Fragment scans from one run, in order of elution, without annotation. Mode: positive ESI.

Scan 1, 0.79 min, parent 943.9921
299.869(12)
582.767(15)
613.891(14)
689.847(11)
837.682(10)
853.568(15)
860.278(18)
897.690(14)
922.024(10)
943.985(100)

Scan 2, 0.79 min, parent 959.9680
177.979(31)
224.101(29)
449.910(31)
601.936(28)
602.053(36)
763.136(28)
796.633(33)
823.919(33)
957.997(48)
959.968(100)

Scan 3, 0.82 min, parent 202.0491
129.953(50)
135.009(60)
159.049(52)
177.102(53)
178.961(43)
202.050(100)

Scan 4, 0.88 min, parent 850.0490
166.052(44)
317.931(38)
440.960(37)
563.960(51)
610.816(34)
676.063(34)
808.008(100)
809.001(44)
809.980(44)
850.055(45)

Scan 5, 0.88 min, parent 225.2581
99.114(42)
113.963(32)
114.971(45)
125.959(52)
141.957(100)
167.173(12)
182.980(32)
183.977(32)
207.133(31)
209.149(46)

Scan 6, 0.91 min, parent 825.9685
237.948(23)
274.922(16)
315.892(23)
554.810(18)
583.924(22)
584.924(17)
585.919(16)
711.940(19)
785.918(20)
825.960(100)

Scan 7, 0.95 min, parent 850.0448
239.093(41)
245.931(39)
299.917(34)
309.981(33)
320.951(37)
346.976(37)
655.963(40)
676.978(34)
808.002(100)
808.999(39)

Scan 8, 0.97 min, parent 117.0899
98.950(83)
99.977(70)
105.036(100)
114.042(91)

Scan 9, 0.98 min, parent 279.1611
149.021(100)
157.993(38)
173.053(49)
189.037(42)
202.048(43)
206.084(41)
221.049(35)
238.065(39)
238.955(39)
260.963(39)

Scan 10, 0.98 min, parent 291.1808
107.066(27)
123.038(17)
157.082(100)
158.082(18)
161.061(15)
179.067(17)
207.035(17)
211.247(22)
251.014(25)
255.933(22)

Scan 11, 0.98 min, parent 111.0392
87.002(79)
96.008(97)
99.013(85)
106.033(100)

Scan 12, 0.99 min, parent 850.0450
212.918(38)
228.912(39)
317.938(38)
411.948(44)
427.107(35)
549.000(39)
675.979(41)
808.000(100)
808.997(94)
850.043(91)

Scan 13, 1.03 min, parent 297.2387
95.085(52)
100.122(65)
108.092(44)
127.113(48)
237.059(47)
237.222(45)
239.239(43)
274.095(45)
283.188(50)
297.238(100)

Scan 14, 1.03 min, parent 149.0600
114.042(79)
121.072(100)
131.068(85)

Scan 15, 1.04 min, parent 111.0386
74.973(61)
97.029(70)
98.016(100)
100.040(20)

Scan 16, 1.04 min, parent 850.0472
239.096(43)
319.933(44)
339.998(54)
353.285(41)
368.977(39)
655.973(53)
656.181(36)
808.005(100)
808.091(39)
850.051(81)

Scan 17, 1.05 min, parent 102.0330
78.898(55)
79.020(68)
88.023(100)
95.928(76)
97.027(78)

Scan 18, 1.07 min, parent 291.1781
107.071(27)
123.044(25)
157.082(100)
161.059(47)
231.059(32)
253.195(22)
272.987(24)
273.132(27)
275.275(29)
276.156(40)

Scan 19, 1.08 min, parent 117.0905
76.938(100)
98.973(95)
99.047(89)
100.050(30)
102.942(10)
114.042(49)
117.093(97)

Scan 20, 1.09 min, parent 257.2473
98.101(41)
117.093(39)
117.999(38)
186.157(45)
191.162(44)
215.029(38)
218.970(58)
219.238(52)
223.135(52)
257.250(100)

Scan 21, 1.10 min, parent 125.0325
107.063(100)

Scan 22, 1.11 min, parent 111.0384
88.023(98)
97.025(22)
99.010(100)
99.037(40)
109.034(97)

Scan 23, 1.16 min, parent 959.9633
215.942(39)
285.904(29)
301.213(26)
301.917(37)
325.035(33)
325.221(42)
582.949(47)
705.061(29)
709.036(29)
957.995(100)

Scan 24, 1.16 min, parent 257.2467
89.061(25)
101.061(27)
154.136(16)
200.923(29)
231.101(41)
233.948(45)
235.025(33)
239.145(46)
257.250(100)

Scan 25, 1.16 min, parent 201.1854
76.074(58)
103.073(98)
128.966(69)
146.955(70)
165.131(50)
184.104(100)
184.960(59)

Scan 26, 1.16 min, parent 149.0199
105.036(93)
113.967(34)
114.042(85)
149.023(100)

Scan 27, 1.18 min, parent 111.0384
79.020(50)
91.017(18)
91.048(22)
97.029(55)
97.952(40)
99.012(100)

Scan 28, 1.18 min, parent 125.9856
89.975(100)
106.960(93)

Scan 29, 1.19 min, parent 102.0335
79.015(76)
87.958(69)
88.023(100)

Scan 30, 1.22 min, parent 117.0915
98.975(31)
99.080(71)
105.036(100)

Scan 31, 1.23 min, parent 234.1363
83.046(94)
102.063(82)
107.047(79)
173.085(100)
193.080(76)
207.030(90)
231.927(78)

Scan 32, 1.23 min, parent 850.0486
287.999(39)
431.965(40)
556.783(41)
640.858(40)
655.959(83)
675.990(64)
808.003(81)
808.999(100)
812.024(47)
850.053(39)

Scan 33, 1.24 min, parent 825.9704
243.897(35)
254.926(32)
272.948(31)
388.917(32)
578.992(43)
581.925(31)
583.473(41)
654.925(40)
694.931(31)
825.962(100)

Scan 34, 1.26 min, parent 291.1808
146.065(19)
157.083(100)
157.124(23)
158.085(38)
161.055(30)
179.070(30)
259.193(25)
275.070(12)
275.146(26)
276.295(12)

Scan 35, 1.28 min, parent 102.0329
79.020(90)
88.024(100)
92.111(24)
97.032(60)
100.034(36)

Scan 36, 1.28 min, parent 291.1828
123.040(35)
157.083(100)
157.117(36)
162.064(33)
179.065(42)
180.082(30)
210.076(30)
233.112(28)
274.912(32)
291.182(29)

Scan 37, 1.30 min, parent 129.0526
96.013(54)
105.039(47)
114.852(62)
117.042(55)
129.055(100)

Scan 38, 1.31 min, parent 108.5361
90.968(60)
97.511(58)
98.510(100)

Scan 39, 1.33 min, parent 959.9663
355.906(32)
548.963(35)
680.086(33)
683.112(31)
724.759(29)
806.267(34)
825.981(32)
924.010(29)
957.991(40)
959.977(100)

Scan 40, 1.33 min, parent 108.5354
87.006(38)
91.014(45)
97.515(28)
98.456(30)
98.511(100)

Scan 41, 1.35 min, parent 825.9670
165.923(28)
227.924(23)
293.929(26)
319.930(23)
357.915(25)
373.801(22)
379.046(24)
395.156(26)
557.173(24)
825.968(100)

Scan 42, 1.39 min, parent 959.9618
412.150(31)
420.958(27)
441.787(40)
451.484(45)
469.262(28)
593.150(25)
602.936(28)
798.777(37)
957.978(100)
959.970(49)

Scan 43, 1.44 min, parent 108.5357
90.946(33)
92.658(24)
98.022(80)
98.511(100)

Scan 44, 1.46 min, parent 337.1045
151.098(31)
157.079(31)
169.199(30)
171.142(100)
173.158(43)
221.046(37)
249.159(32)
277.095(39)
320.285(46)
337.101(95)

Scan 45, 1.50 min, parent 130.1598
86.022(37)
87.043(39)
110.025(81)
113.961(38)
130.160(100)

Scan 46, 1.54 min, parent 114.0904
114.061(40)
114.091(100)

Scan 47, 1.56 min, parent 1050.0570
85.003(55)
114.103(89)
129.052(100)
129.070(39)
132.109(89)
133.117(46)
157.084(70)
639.163(42)
940.081(42)
944.054(48)

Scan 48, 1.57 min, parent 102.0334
79.015(25)
88.022(100)
88.109(10)
88.919(6)
91.021(12)

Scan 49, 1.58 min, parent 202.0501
97.989(22)
121.100(29)
147.064(32)
162.999(29)
180.016(25)
184.171(35)
185.081(33)
185.119(36)
186.043(26)
202.047(100)

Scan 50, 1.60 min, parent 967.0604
508.031(33)
543.967(31)
645.344(20)
677.969(27)
678.013(40)
678.997(21)
689.006(35)
908.138(21)
921.997(100)
923.009(48)

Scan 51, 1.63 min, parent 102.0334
90.525(100)
99.532(95)

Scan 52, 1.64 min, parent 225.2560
85.102(100)
95.085(29)
101.057(25)
140.073(37)
153.126(25)
157.975(18)
177.957(19)
183.971(21)
185.019(24)
207.084(28)

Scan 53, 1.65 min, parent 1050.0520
114.101(22)
129.052(100)
131.052(16)
132.115(23)
608.397(15)
936.732(15)
943.981(13)
987.220(13)
988.776(14)
988.870(13)

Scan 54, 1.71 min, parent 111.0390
77.995(41)
87.004(100)
88.025(52)
97.025(75)
99.013(43)
101.087(20)

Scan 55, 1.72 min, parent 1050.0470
114.103(17)
115.078(11)
129.052(100)
330.903(12)
353.184(11)
489.069(13)
746.358(13)
786.849(13)
923.726(13)
1005.955(15)

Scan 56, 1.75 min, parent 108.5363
87.006(60)
89.510(71)
97.517(55)
98.511(100)

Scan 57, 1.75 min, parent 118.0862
112.837(2)
118.087(100)

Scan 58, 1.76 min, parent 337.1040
133.087(50)
189.048(37)
205.109(46)
222.115(34)
241.188(48)
244.027(34)
295.164(39)
316.059(12)
319.276(41)
337.104(100)

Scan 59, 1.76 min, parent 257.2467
81.069(32)
89.057(45)
175.157(44)
177.163(39)
196.963(27)
221.088(39)
237.945(27)
240.956(37)
241.043(46)
257.249(100)

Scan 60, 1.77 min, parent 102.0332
88.020(100)
88.441(8)
88.613(9)
89.580(13)
90.524(25)
91.029(35)
91.350(9)
99.530(30)

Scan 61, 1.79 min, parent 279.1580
117.074(46)
119.079(53)
149.023(91)
150.025(100)
191.085(55)
205.012(45)
219.062(73)
222.118(42)
237.029(49)
261.186(50)

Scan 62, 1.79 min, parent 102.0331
91.029(62)
97.015(100)
97.123(75)

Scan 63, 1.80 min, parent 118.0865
116.042(23)
118.086(100)

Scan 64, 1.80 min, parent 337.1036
111.118(44)
151.100(50)
161.132(48)
234.934(24)
237.062(33)
286.092(31)
295.083(31)
297.269(27)
314.150(48)
337.107(100)

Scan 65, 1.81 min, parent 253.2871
85.101(100)
109.103(21)
111.131(29)
155.100(19)
176.119(18)
193.077(22)
197.089(19)
199.087(22)
219.126(22)
244.966(22)

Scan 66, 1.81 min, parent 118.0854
116.964(18)
118.086(100)
118.295(10)
118.457(8)

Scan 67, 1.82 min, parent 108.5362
79.018(13)
90.959(35)
98.510(100)

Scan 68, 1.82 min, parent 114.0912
96.043(38)
114.090(100)

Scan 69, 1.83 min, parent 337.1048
93.075(35)
151.149(29)
191.044(32)
302.083(26)
306.327(27)
319.297(27)
319.329(27)
332.221(26)
335.268(35)
337.101(100)

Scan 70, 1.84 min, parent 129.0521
97.511(52)
110.019(42)
129.053(100)

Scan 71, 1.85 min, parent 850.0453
256.977(20)
368.741(21)
439.993(22)
480.748(30)
509.933(19)
583.982(20)
675.989(29)
807.997(100)
809.008(42)
850.046(61)

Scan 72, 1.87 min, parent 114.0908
90.017(24)
114.090(100)

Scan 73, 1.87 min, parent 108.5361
89.503(62)
97.513(89)
98.015(50)
98.512(100)

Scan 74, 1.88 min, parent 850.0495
236.943(30)
250.911(31)
296.111(32)
301.928(31)
483.974(34)
584.131(36)
675.968(48)
807.999(100)
809.012(35)
850.055(39)

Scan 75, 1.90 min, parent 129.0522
84.053(5)
89.063(46)
116.149(12)
129.050(100)

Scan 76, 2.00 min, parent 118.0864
118.087(100)

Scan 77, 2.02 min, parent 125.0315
107.071(43)
125.030(100)

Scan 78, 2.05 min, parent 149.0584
88.995(44)
105.030(14)
112.991(68)
114.040(100)

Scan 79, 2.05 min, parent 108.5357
87.004(43)
97.515(53)
98.512(100)
104.241(18)

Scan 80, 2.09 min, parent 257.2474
129.131(43)
189.125(29)
195.129(32)
208.178(34)
211.935(36)
234.072(29)
239.153(100)
240.158(50)
240.226(32)
257.249(88)

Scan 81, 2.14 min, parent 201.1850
88.956(70)
91.053(100)
143.958(68)
183.104(87)
184.962(49)
185.125(78)

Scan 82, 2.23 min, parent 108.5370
87.000(100)
89.964(89)
90.947(76)

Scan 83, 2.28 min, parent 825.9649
336.871(37)
397.024(33)
457.132(35)
470.910(29)
503.217(30)
518.824(39)
543.003(35)
693.977(31)
783.901(38)
825.954(100)

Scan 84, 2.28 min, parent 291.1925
85.066(48)
89.057(49)
147.061(52)
155.112(50)
161.056(63)
179.071(100)
199.980(52)
208.930(79)
245.994(50)
275.255(72)

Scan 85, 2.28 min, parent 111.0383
88.023(100)
89.504(47)
90.522(90)
97.995(38)
98.513(35)
99.015(69)
99.512(55)
99.528(52)
99.605(35)
107.516(45)

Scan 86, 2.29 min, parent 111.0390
82.996(81)
87.015(97)
96.959(100)
97.029(77)
99.012(96)

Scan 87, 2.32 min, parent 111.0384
79.020(100)
87.004(84)
88.022(89)
99.013(91)
101.029(89)
109.035(21)

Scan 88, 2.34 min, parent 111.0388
90.877(13)
96.008(45)
96.980(7)
97.029(55)
98.026(43)
99.016(100)

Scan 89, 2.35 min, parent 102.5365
79.017(73)
84.961(45)
88.022(100)
90.960(26)
97.027(48)

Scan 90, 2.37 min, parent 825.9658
248.883(25)
250.923(24)
285.004(28)
301.151(24)
335.985(31)
507.145(21)
693.930(20)
693.967(27)
789.874(20)
825.957(100)

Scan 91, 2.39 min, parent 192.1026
117.089(29)
135.079(20)
149.993(21)
167.973(55)
169.968(22)
170.976(34)
172.957(25)
174.981(28)
175.160(26)
192.102(100)

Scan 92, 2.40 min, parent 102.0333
84.947(44)
88.024(100)
97.026(46)

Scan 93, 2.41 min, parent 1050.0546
114.101(35)
129.053(100)
132.108(41)
255.119(30)
315.864(34)
592.981(26)
688.056(33)
736.916(24)
1013.179(27)
1047.985(28)

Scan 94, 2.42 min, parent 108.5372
87.008(100)
89.960(67)
90.947(55)
90.998(27)
93.071(94)

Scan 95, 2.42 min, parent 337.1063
123.047(38)
195.938(30)
210.055(34)
224.995(43)
250.977(39)
295.171(43)
318.229(34)
319.292(45)
320.285(43)
337.103(100)

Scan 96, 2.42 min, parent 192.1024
87.048(20)
89.059(28)
117.089(23)
150.098(23)
150.968(21)
165.146(20)
169.966(23)
173.080(25)
183.099(21)
192.101(100)

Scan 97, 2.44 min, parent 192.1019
157.087(35)
163.116(36)
175.094(29)
192.102(100)

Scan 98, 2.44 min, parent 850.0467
228.924(28)
229.915(18)
236.964(17)
359.990(20)
429.951(16)
654.579(14)
675.996(16)
730.454(16)
808.004(100)
809.997(16)

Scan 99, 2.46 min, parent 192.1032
78.987(28)
107.968(5)
133.965(17)
136.118(14)
167.948(13)
173.014(19)
173.975(10)
175.144(12)
180.988(14)
192.101(100)

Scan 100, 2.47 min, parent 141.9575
79.017(88)
82.028(27)
91.941(44)
92.115(8)
97.967(69)
111.039(96)
131.038(37)
131.977(100)
132.028(65)

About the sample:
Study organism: Homo sapiens
Acquired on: maXis
Method: UPLC-Q-TOF maXis positive mode
Material: personal beauty product
Data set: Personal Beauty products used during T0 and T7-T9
